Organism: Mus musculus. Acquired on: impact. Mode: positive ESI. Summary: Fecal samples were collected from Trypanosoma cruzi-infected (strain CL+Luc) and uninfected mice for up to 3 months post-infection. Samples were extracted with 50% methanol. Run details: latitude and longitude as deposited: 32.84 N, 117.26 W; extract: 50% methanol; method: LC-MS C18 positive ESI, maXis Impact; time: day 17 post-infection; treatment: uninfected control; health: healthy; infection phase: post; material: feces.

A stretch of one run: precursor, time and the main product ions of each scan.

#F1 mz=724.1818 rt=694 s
117.0966   659, 157.1273   319, 175.1382   537, 186.1288   396
233.1792   322, 371.2438   302, 380.2502   602, 389.2541   711
409.2705   898, 409.7719   382, 438.2915   999, 438.7939   460
447.2953   940, 467.3130   985, 467.8127   524, 496.3317   773
496.8347   431, 505.3365   879, 525.3524   620, 525.8549   415
554.3742   478, 554.8765   315, 563.3773   852, 583.3970   367
621.4193   840, 679.4617   832, 680.4670   309, 721.1633   376

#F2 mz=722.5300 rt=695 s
99.0864   235, 117.0961   588, 175.1378   339, 186.1292   344
351.2290   312, 371.2436   280, 380.2494   552, 389.2531   626
409.2700   873, 409.7723   289, 438.2911   999, 438.7926   440
447.2953   865, 467.3120   882, 467.8132   398, 496.3327   881
496.8344   415, 505.3365   580, 525.3538   613, 525.8528   331
554.3736   443, 554.8773   261, 563.3790   565, 583.3950   350
621.4181   622, 622.4243   248, 679.4620   680, 680.4608   257

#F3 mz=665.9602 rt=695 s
87.0505   335, 117.0969   460, 158.9702   313, 175.1387   351
226.9567   801, 371.2430   344, 380.2497   296, 402.2589   313
438.2911   560, 446.2907   294, 447.2949   418, 467.3101   454
496.3356   611, 496.8314   294, 505.3360   280, 525.3560   418
533.3526   334, 554.3702   362, 554.8713   291, 562.3723   280
563.3755   290, 577.3720   287, 592.3813   285, 621.4109   355
663.4449   432, 663.6848   321, 663.9473   367, 665.9551   999

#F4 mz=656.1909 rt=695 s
117.0976   32, 175.1406   26, 402.2656   25, 403.2502   25
410.2594   32, 419.2639   25, 424.2712   25, 431.2846   27
438.2926   25, 439.2809   32, 453.2943   45, 460.3043   29
468.3036   32, 482.3149   48, 482.8221   26, 490.3192   38
518.3472   26, 525.3589   25, 526.3464   30, 540.3583   49
554.3754   32, 563.3663   26, 584.3948   26, 651.4262   25
652.6836   45, 652.9394   41, 653.1864   28, 656.1913   999

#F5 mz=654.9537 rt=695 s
99.0853   319, 117.0950   440, 133.0920   342, 226.9551   352
417.2673   392, 424.2741   358, 432.2773   316, 453.2930   402
475.3062   325, 482.3165   521, 496.3333   572, 505.3367   384
511.3430   337, 519.3393   354, 525.3480   440, 533.3464   357
540.3626   481, 548.3598   354, 554.3763   348, 554.8755   322
583.3904   422, 598.8965   361, 621.4088   316, 637.4227   322
651.4296   451, 652.4359   666, 652.6873   999, 653.4434   372

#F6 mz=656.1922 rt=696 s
117.0966   47, 177.1174   27, 381.2356   36, 388.2445   26
395.2553   39, 409.2734   34, 410.2603   26, 424.2786   42
431.2840   37, 438.2940   32, 446.2862   31, 447.2918   38
453.2984   42, 460.3076   31, 467.3150   44, 482.3154   35
496.3382   33, 511.3387   37, 511.8406   27, 525.3547   27
540.3600   29, 555.3685   26, 563.3681   33, 577.3832   26
598.3965   30, 621.4182   40, 652.6887   29, 656.1929   999

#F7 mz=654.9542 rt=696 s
117.0956   615, 157.1266   579, 175.1381   703, 409.2706   786
432.2731   622, 446.2861   589, 453.2959   824, 467.8151   554
468.3089   650, 477.3042   736, 482.3160   642, 490.3174   604
496.8331   574, 497.3235   675, 504.3291   696, 525.3555   809
533.3478   564, 540.3630   926, 547.3663   685, 554.3758   638
555.3712   615, 569.3824   804, 613.4144   653, 621.4142   688
651.4340   761, 652.4344   918, 652.6851   999, 652.9457   893

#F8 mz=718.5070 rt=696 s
99.0857   325, 115.0808   360, 117.0969   844, 157.1268   345
175.1377   649, 186.1285   380, 233.1804   398, 313.2029   329
351.2308   347, 371.2440   332, 380.2504   689, 389.2543   798
409.2699   938, 409.7719   293, 438.2911   996, 438.7918   375
447.2950   999, 467.3125   837, 467.8162   322, 496.3318   847
496.8348   282, 505.3380   795, 525.3537   572, 554.3735   462
563.3790   827, 621.4224   938, 679.4625   770, 714.9795   598

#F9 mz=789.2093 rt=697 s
99.0870   30, 117.0965   52, 175.1384   26, 233.1771   28
409.2689   28, 417.2641   28, 438.2918   34, 446.2874   38
447.2937   38, 463.2908   25, 467.3122   37, 475.3056   39
496.3349   36, 504.3286   37, 533.3528   31, 533.8558   26
554.3746   29, 562.3725   30, 621.4174   27, 679.4604   33
725.5037   31, 725.8371   33, 737.5049   31, 740.1739   34
740.5104   60, 740.8437   30, 753.4963   26, 789.2094   999

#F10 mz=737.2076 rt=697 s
117.0965   825, 175.1379   688, 373.2426   487, 380.2489   540
389.2547   605, 402.2625   666, 409.2709   877, 431.2839   896
433.2799   579, 438.2898   999, 447.2946   782, 460.3026   934
467.3125   745, 489.3270   993, 489.8268   527, 491.3209   560
496.3355   721, 505.3379   734, 518.3442   754, 525.3534   549
547.3648   617, 549.3643   552, 563.3812   566, 607.4072   521
621.4178   653, 665.4452   549, 679.4641   723, 723.4875   639

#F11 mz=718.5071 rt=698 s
99.0854   274, 115.0816   331, 117.0962   801, 157.1282   299
175.1378   606, 186.1306   359, 233.1798   302, 313.2024   293
351.2315   271, 371.2464   287, 380.2498   659, 389.2544   695
409.2720   784, 438.2916   913, 447.2961   999, 467.3126   868
467.8133   266, 496.3335   919, 496.8364   268, 505.3382   889
525.3569   623, 554.3746   457, 563.3788   767, 583.3961   371
621.4227   680, 679.4619   860, 714.9830   487, 715.2319   368

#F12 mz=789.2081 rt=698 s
99.0865   34, 117.0956   33, 157.1282   32, 175.1381   26
388.2482   32, 409.2733   32, 438.2885   34, 446.2905   41
447.2967   31, 453.2980   28, 467.3102   40, 475.3098   32
496.3336   32, 504.3326   31, 505.3378   30, 533.3532   29
533.8573   28, 562.3751   32, 563.3789   29, 591.3936   32
679.4630   33, 725.4968   33, 725.8352   37, 740.1763   37
740.5146   49, 740.8474   35, 753.4988   30, 789.2112   999

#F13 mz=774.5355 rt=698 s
117.0975   51, 175.1387   37, 226.9563   35, 389.2570   37
395.2537   44, 409.2685   59, 424.2787   38, 438.2896   49
447.2910   42, 453.2963   55, 467.3111   56, 467.8109   37
482.3167   64, 496.3356   46, 511.3442   49, 525.3571   36
540.3618   52, 679.4682   38, 709.4717   46, 725.5022   166
725.8348   191, 726.1691   94, 726.5040   61, 737.5077   38
754.8540   35, 755.1893   39, 767.5125   50, 774.5356   999

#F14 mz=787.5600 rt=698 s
117.0961   732, 175.1384   854, 388.2501   526, 389.2551   663
405.2478   557, 409.2714   871, 417.2692   642, 438.2928   860
446.2849   564, 447.2972   901, 463.2881   526, 467.3134   791
475.3107   834, 504.3286   634, 505.3366   817, 533.3539   616
563.3781   595, 591.3962   502, 621.4213   798, 679.4660   516
725.8342   555, 737.5067   631, 740.1790   788, 740.5156   999
740.8460   533, 753.4991   498, 784.5445   604, 785.5222   493

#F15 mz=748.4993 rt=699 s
725.5016   869, 725.8370   999, 726.1715   711, 726.5046   408
726.8387   173, 727.1682   59, 744.8477   193, 745.1793   194
745.5160   130, 745.8517   69, 746.1851   48

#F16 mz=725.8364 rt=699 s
117.0966   34, 175.1377   24, 186.1295   23, 233.1790   18
351.2284   24, 380.2499   38, 389.2549   47, 409.2707   62
409.7728   29, 438.2917   66, 438.7932   34, 447.2961   60
467.3117   66, 467.8138   33, 496.3325   57, 496.8347   37
505.3365   47, 525.3543   53, 525.8567   27, 554.3746   36
554.8774   26, 563.3785   45, 583.3961   23, 612.4200   18
621.4203   50, 679.4617   56, 680.4664   24, 725.8358   999

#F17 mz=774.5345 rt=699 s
117.0964   35, 157.1258   25, 175.1378   29, 395.2540   33
409.2697   46, 419.2637   28, 424.2760   39, 438.2942   31
438.7945   26, 447.2950   32, 453.2961   48, 453.7997   32
467.3098   29, 482.3169   35, 482.8215   31, 496.3373   35
505.3409   28, 511.3394   34, 540.3571   25, 569.3811   25
621.4216   27, 679.4661   27, 725.5005   99, 725.8365   122
726.1711   70, 726.5054   29, 737.5042   38, 774.5342   999

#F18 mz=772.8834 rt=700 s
117.0962   268, 175.1375   394, 186.1301   245, 226.9572   313
395.2566   285, 409.2724   284, 419.2650   251, 424.2785   279
438.2892   269, 453.2970   286, 467.3132   319, 477.3061   237
482.3190   360, 482.8192   282, 496.3338   241, 505.3390   252
511.3384   439, 540.3586   246, 554.3777   247, 621.4164   237
679.4559   232, 725.4999   878, 725.8384   999, 726.1697   621
726.5078   258, 737.5098   257, 769.5247   279, 769.8651   322

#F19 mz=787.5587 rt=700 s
117.0970   846, 157.1275   585, 175.1374   609, 380.2543   570
389.2533   503, 405.2455   517, 417.2670   942, 438.2914   592
446.2863   690, 447.2930   858, 463.2893   533, 467.3119   683
475.3119   688, 482.3194   562, 496.3320   505, 504.3318   747
504.8317   519, 505.3420   731, 533.3551   999, 554.3779   554
562.3729   558, 563.3779   638, 620.4143   548, 621.4186   730
679.4614   574, 737.4984   653, 740.5121   904, 753.4958   592

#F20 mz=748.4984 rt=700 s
725.5010   890, 725.8350   999, 726.1708   689, 726.5032   375
726.8400   170, 727.1722   55, 744.8453   260, 745.1813   354
745.5167   234, 745.8463   138, 746.1814   48

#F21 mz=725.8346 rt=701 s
117.0965   30, 175.1378   25, 186.1287   22, 313.2018   20
351.2284   24, 371.2443   19, 380.2501   45, 389.2535   45
409.2711   56, 409.7717   28, 438.2911   65, 438.7920   31
447.2961   56, 467.3126   72, 467.8135   35, 496.3322   61
496.8356   33, 505.3372   41, 525.3542   49, 525.8561   28
554.3747   36, 554.8769   24, 563.3782   42, 583.3956   25
621.4208   49, 679.4620   52, 680.4656   20, 725.8354   999

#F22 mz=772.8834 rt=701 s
117.0965   317, 175.1378   243, 233.1791   219, 395.2542   261
409.2698   347, 419.2640   204, 424.2742   245, 438.2898   256
447.2985   266, 453.2968   331, 467.3150   360, 477.3040   233
482.3192   302, 496.3311   238, 505.3388   230, 511.3386   261
525.3541   249, 540.3552   308, 569.3831   267, 621.4213   282
651.4281   225, 679.4641   255, 725.4990   782, 725.8373   999
726.1702   491, 737.5038   306, 767.5145   251, 769.8652   227

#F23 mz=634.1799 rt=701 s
90.9830   32, 117.0969   36, 158.9700   121, 226.9556   389
359.2247   31, 395.2580   34, 409.2716   29, 417.2682   34
438.3004   37, 467.3107   60, 475.3023   39, 482.3217   41
489.3210   29, 490.3147   32, 496.3356   35, 504.3310   29
511.3337   28, 525.3577   44, 569.3819   39, 583.3991   34
607.4096   29, 630.4297   32, 630.6709   50, 630.9276   60
631.1771   50, 631.4074   122, 632.4099   48, 634.1779   999

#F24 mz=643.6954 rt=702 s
175.1374   352, 377.2193   305, 380.2512   642, 402.2564   359
403.2608   323, 409.2692   494, 417.2561   395, 431.2866   353
432.2686   366, 438.2936   445, 447.2971   355, 453.7932   305
460.3052   411, 467.3154   460, 482.3201   337, 496.3404   521
511.3364   355, 518.3507   469, 519.3430   323, 525.3572   373
540.3613   370, 577.3792   344, 583.3949   317, 640.4146   999
640.9059   750, 641.4221   913, 641.6788   429, 641.9252   510

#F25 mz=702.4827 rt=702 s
117.0971   578, 133.0921   384, 175.1377   336, 226.9554   999
313.2029   278, 380.2508   276, 388.2514   311, 389.2479   287
409.2678   498, 432.2756   314, 438.2887   290, 467.3112   462
496.3313   561, 496.8362   279, 505.3334   285, 525.8576   330
526.3447   362, 555.3607   287, 563.3676   340, 613.4205   285
621.4243   431, 664.4366   290, 679.4631   366, 698.9583   415
699.4667   610, 699.9673   953, 700.2161   816, 700.4661   743

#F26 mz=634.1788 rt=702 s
90.9807   37, 117.0960   30, 158.9691   137, 226.9560   248
359.2280   26, 380.2476   30, 389.2502   25, 424.2839   29
432.2642   31, 438.2867   29, 446.2929   23, 447.2925   26
453.2951   29, 460.3084   32, 467.3113   34, 475.3054   30
489.3238   33, 496.3398   30, 496.8342   27, 540.3599   31
547.3698   31, 554.3793   30, 630.6703   26, 630.9229   32
631.1729   26, 631.4133   76, 632.4128   58, 634.1779   999

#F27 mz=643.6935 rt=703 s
89.0647   367, 117.0954   585, 173.1039   331, 175.1374   338
351.2303   338, 388.2434   335, 409.2774   373, 425.2664   599
438.2922   535, 454.2889   482, 467.3144   337, 483.3085   450
489.3267   355, 496.3365   618, 496.8378   457, 512.3340   443
518.3467   579, 525.3497   484, 526.3358   390, 547.3649   407
570.3779   378, 583.3951   491, 605.9114   356, 621.4183   520
640.4128   934, 640.9086   999, 641.4196   572, 641.9304   569

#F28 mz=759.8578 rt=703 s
115.0803   37, 117.0960   44, 175.1364   43, 373.2446   33
375.2369   38, 389.2552   34, 402.2626   41, 409.2675   32
431.2809   37, 433.2793   40, 438.2887   62, 438.7948   33
447.2962   49, 460.3026   50, 467.3115   57, 489.3246   42
496.3354   49, 505.3340   34, 518.3442   61, 525.3525   41
621.4182   39, 679.4615   33, 723.4847   36, 740.1774   130
740.5121   142, 740.8449   86, 756.9978   39, 759.8577   999

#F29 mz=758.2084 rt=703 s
117.0967   384, 157.1261   201, 175.1385   228, 186.1307   246
233.1791   305, 389.2520   230, 402.2602   190, 409.2697   216
431.2825   258, 438.2907   214, 447.2976   342, 460.3044   230
467.3115   320, 489.3293   274, 496.3338   188, 525.3506   200
665.4468   217, 737.5040   277, 740.1740   478, 740.5096   490
740.8464   255, 754.5136   280, 754.7673   212, 754.8521   868
755.1873   999, 755.5203   783, 755.8509   295, 756.4966   328

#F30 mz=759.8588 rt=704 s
117.0965   50, 380.2467   44, 389.2551   41, 402.2655   48
409.2714   47, 431.2846   57, 433.2833   26, 438.2914   33
438.7935   27, 447.2994   44, 460.3033   51, 467.3132   40
467.8159   27, 489.3255   60, 496.3362   41, 505.3359   29
518.3452   40, 525.3566   33, 547.3691   45, 554.3761   26
665.4491   30, 679.4621   36, 723.4871   37, 737.5078   37
740.1755   52, 740.5148   70, 740.8445   45, 759.8585   999

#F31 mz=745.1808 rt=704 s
117.0963   55, 186.1284   54, 380.2521   64, 389.2568   57
409.2704   78, 438.2912   82, 447.2975   68, 467.3122   92
496.3329   79, 496.8352   46, 505.3368   56, 525.3567   48
554.3734   55, 563.3777   52, 679.4607   65, 725.4999   892
725.8365   999, 726.1703   445, 726.5053   257, 726.8375   74
737.5063   65, 741.1846   56, 741.5122   148, 741.8495   74
743.0054   54, 743.2550   52, 743.5010   57, 745.1823   992

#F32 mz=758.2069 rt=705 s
117.0960   805, 175.1371   651, 402.2628   567, 431.2857   615
433.2810   375, 438.2928   553, 447.2946   504, 460.3034   495
467.3150   471, 467.8155   383, 489.3199   699, 491.3183   391
496.3326   496, 505.3354   495, 518.3491   510, 549.3670   377
607.4050   396, 621.4162   458, 665.4520   434, 679.4574   478
723.4919   416, 737.5079   504, 740.1846   573, 740.5109   736
754.8484   833, 755.1850   999, 755.5187   967, 756.4997   547

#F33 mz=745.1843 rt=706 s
175.1385   34, 380.2530   49, 389.2535   59, 409.2712   71
409.7751   41, 438.2916   82, 438.7972   40, 447.2968   65
467.3128   81, 467.8170   45, 496.3368   59, 496.8351   44
505.3372   53, 525.3544   63, 525.8531   44, 563.3818   49
621.4182   46, 679.4589   51, 725.5015   422, 725.8346   440
726.1701   238, 726.5049   138, 726.8364   35, 737.5014   63
741.5085   55, 743.0093   37, 743.5069   36, 745.1829   999

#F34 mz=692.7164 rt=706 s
117.0951   97, 175.1389   70, 226.9556   45, 410.2652   62
424.2775   49, 446.2862   61, 447.2941   57, 467.3100   83
475.3040   47, 489.3233   43, 496.3298   51, 497.3216   56
504.3301   54, 505.3336   49, 525.3551   47, 540.3661   43
541.3624   41, 554.8801   53, 563.3720   48, 583.8954   41
613.4183   54, 621.4097   45, 678.2050   46, 679.4576   47
689.2162   60, 689.4546   98, 689.7081   42, 692.7157   999

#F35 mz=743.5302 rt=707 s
117.0948   75, 175.1386   50, 380.2495   59, 389.2530   67
409.2709   103, 438.2927   76, 447.2961   89, 467.3087   94
467.8127   56, 496.3342   81, 496.8323   60, 505.3356   78
525.3550   87, 554.3756   48, 563.3777   73, 621.4210   66
679.4591   89, 725.5015   441, 725.8358   392, 726.1692   187
726.5048   77, 737.5041   78, 740.1765   631, 740.2482   55
740.5095   999, 740.8455   620, 741.1802   343, 741.5115   119

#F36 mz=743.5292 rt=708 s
117.0959   100, 175.1371   108, 186.1292   93, 380.2493   100
389.2552   95, 409.2722   144, 438.2908   171, 438.7920   92
447.2958   146, 467.3133   196, 467.8170   91, 496.3334   155
505.3352   103, 525.3544   114, 554.3787   96, 563.3820   88
621.4197   110, 679.4587   140, 725.5019   427, 725.8353   444
726.1669   201, 737.5026   129, 740.1758   603, 740.2390   89
740.5085   999, 740.8442   636, 741.1771   304, 741.5090   91

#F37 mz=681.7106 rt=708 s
117.0962   60, 175.1376   63, 388.2477   41, 424.2754   39
432.2708   45, 439.2805   38, 446.2863   45, 447.2943   41
468.2986   37, 475.3129   45, 482.3135   46, 497.3227   39
504.3281   65, 511.3387   43, 519.3373   42, 533.3487   47
533.8569   42, 554.3767   38, 555.3652   42, 613.4081   36
667.4367   51, 678.2065   123, 678.4556   118, 678.7080   86
678.9618   66, 679.4204   48, 679.4566   64, 681.7088   999

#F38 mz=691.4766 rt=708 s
117.0961   540, 175.1369   336, 395.2515   350, 438.2890   380
439.2775   336, 447.2981   474, 453.2932   323, 467.3162   350
496.3344   429, 497.3200   463, 504.3295   361, 505.3406   421
525.3464   539, 541.3504   325, 554.3697   323, 554.8776   504
555.3668   364, 562.3733   424, 591.3907   369, 598.3947   332
621.4073   437, 670.9545   712, 671.2027   345, 679.4528   366
688.4595   369, 689.2136   451, 689.4506   999, 691.4713   863

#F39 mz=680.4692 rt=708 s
133.0916   148, 177.1178   165, 388.2493   238, 389.2531   180
395.2519   162, 409.2695   177, 410.2631   172, 424.2666   149
446.2920   162, 453.3023   154, 453.7982   148, 460.3004   180
467.3148   160, 525.3546   149, 533.3401   210, 548.3615   204
577.3795   150, 583.3896   151, 621.4155   181, 641.4426   153
677.4100   898, 677.7093   153, 677.9528   438, 678.2037   999
678.4527   568, 678.7080   489, 678.9577   176, 680.4676   208

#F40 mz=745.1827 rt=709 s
117.0965   51, 175.1370   35, 186.1288   30, 380.2528   58
389.2546   49, 409.2699   76, 409.7711   30, 438.2909   91
438.7914   41, 447.2943   63, 467.3124   88, 467.8142   44
496.3342   80, 496.8354   43, 505.3372   55, 525.3530   70
525.8510   35, 554.3740   46, 563.3775   52, 621.4185   40
679.4632   55, 680.4662   30, 725.5010   115, 725.8352   123
726.1688   71, 726.5016   35, 737.5027   67, 745.1817   999

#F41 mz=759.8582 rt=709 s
117.0966   34, 175.1375   23, 186.1288   26, 373.2386   29
380.2495   29, 389.2546   26, 402.2619   32, 409.2717   34
431.2826   44, 433.2813   31, 438.2913   38, 438.7932   25
447.2948   30, 460.3045   33, 467.3113   54, 489.3243   43
496.3340   43, 505.3383   26, 518.3491   32, 525.3519   30
547.3640   30, 547.8690   24, 621.4205   29, 665.4464   29
679.4588   39, 723.4876   29, 737.5038   33, 759.8573   999

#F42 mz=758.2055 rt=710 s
117.0963   892, 175.1371   742, 186.1296   551, 373.2399   494
380.2529   474, 389.2534   541, 402.2610   574, 409.2697   811
431.2818   850, 433.2815   481, 438.2903   650, 438.7946   484
447.2956   687, 460.3042   819, 467.3121   639, 489.3235   999
489.8270   554, 491.3220   465, 496.3337   647, 505.3349   546
518.3476   705, 525.3567   671, 525.8553   474, 549.3636   530
665.4460   546, 679.4612   665, 723.4861   527, 737.5079   544

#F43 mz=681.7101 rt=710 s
89.0670   34, 115.0815   32, 117.0963   53, 133.0920   37
380.2485   47, 388.2463   35, 396.2447   31, 410.2635   31
417.2678   37, 431.2759   40, 446.2917   36, 447.2880   33
467.3145   52, 475.3065   33, 504.3339   35, 525.3574   39
533.3499   35, 540.3612   35, 554.3676   35, 569.3840   41
570.3798   32, 621.4057   32, 678.2078   66, 678.4149   61
678.4581   84, 678.7065   47, 679.4527   56, 681.7086   999

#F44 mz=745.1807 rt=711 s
117.0968   41, 313.2021   29, 351.2292   33, 380.2493   50
389.2533   53, 409.2692   75, 409.7709   33, 438.2893   79
438.7917   45, 447.2944   59, 467.3120   75, 467.8116   37
496.3332   74, 496.8338   46, 505.3366   63, 525.3530   61
525.8539   29, 554.3743   45, 563.3795   43, 583.3970   35
621.4190   45, 679.4620   68, 725.4989   68, 725.8350   53
726.1675   41, 737.5016   67, 738.5046   27, 745.1810   999

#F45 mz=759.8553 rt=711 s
117.0959   31, 175.1373   25, 186.1280   24, 373.2435   23
380.2466   25, 389.2547   27, 402.2610   33, 409.2696   41
431.2816   38, 433.2805   28, 438.2903   36, 447.2946   26
460.3015   39, 467.3109   35, 489.3255   37, 489.8267   23
496.3318   36, 505.3359   26, 518.3451   31, 525.3543   31
547.3653   28, 554.3699   25, 563.3790   24, 621.4194   28
679.4602   29, 723.4901   27, 737.5030   28, 759.8569   999

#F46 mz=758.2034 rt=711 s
117.0964   548, 175.1370   475, 373.2401   555, 375.2387   464
389.2564   521, 402.2617   517, 409.2708   703, 431.2834   819
433.2764   501, 438.2904   765, 447.2943   660, 460.3047   999
467.3112   729, 489.3212   792, 491.3240   517, 496.3317   690
505.3367   556, 518.3432   635, 525.3528   536, 547.3616   511
554.3735   485, 563.3749   451, 621.4216   572, 665.4440   520
679.4597   651, 723.4887   507, 737.5009   739, 754.5151   470

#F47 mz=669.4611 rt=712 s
87.0498   194, 158.9673   190, 226.9555   399, 388.2429   166
417.2690   150, 419.2617   178, 432.2658   149, 446.2899   211
453.2984   220, 468.2968   149, 475.3041   138, 490.3074   141
496.3362   185, 540.3592   172, 548.3574   151, 563.3647   204
634.4282   139, 651.4318   140, 665.9524   469, 666.2066   661
666.4572   606, 666.7020   436, 666.9484   605, 667.1085   196
667.1967   999, 667.4532   911, 667.6973   458, 667.9507   262

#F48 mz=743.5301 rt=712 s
117.0961   553, 175.1376   550, 186.1283   406, 380.2497   537
389.2539   562, 409.2701   852, 409.7722   366, 438.2913   967
438.7936   433, 447.2944   851, 467.3111   999, 467.8126   448
496.3317   958, 496.8353   402, 505.3356   636, 525.3533   738
525.8553   411, 554.3760   553, 563.3776   611, 583.3936   379
621.4185   729, 679.4615   846, 725.5002   390, 737.5038   800
740.1750   364, 740.2477   478, 740.5070   912, 740.8433   373

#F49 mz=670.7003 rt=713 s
175.1371   35, 361.2190   25, 388.2429   28, 395.2561   37
409.2799   24, 417.7673   29, 439.2795   24, 447.2927   24
453.2999   27, 461.2982   30, 468.3038   25, 475.3073   26
482.3153   24, 490.3194   24, 497.3336   31, 504.3300   24
511.3296   29, 533.3530   24, 540.3577   43, 555.3676   34
562.3740   37, 562.8744   24, 656.4432   31, 656.9370   25
667.2003   83, 667.4528   87, 667.7009   36, 670.7028   999

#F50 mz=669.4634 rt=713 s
117.0961   211, 158.9687   199, 175.1373   230, 226.9555   635
409.2664   222, 433.2747   196, 446.2842   220, 453.2908   219
460.3107   285, 461.2941   198, 468.3056   196, 482.8225   236
511.3374   197, 525.3542   225, 533.3469   233, 563.3773   207
569.3807   214, 665.9577   440, 666.2093   655, 666.4602   999
666.7069   475, 666.9540   864, 667.1062   284, 667.1985   830
667.4459   783, 667.7001   282, 667.7964   206, 667.9498   257

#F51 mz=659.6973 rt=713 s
226.9549   31, 366.2334   28, 402.2632   38, 409.2669   32
424.2757   32, 445.2926   35, 446.2953   29, 447.2940   34
453.3049   27, 475.3060   38, 482.3179   41, 496.3335   35
525.3534   36, 526.3496   39, 533.3433   29, 540.3603   49
554.3813   33, 598.3956   35, 612.4221   26, 621.4322   33
637.4177   30, 644.9293   34, 655.9353   56, 656.1922   221
656.4385   196, 656.6958   126, 656.9493   51, 659.6973   999
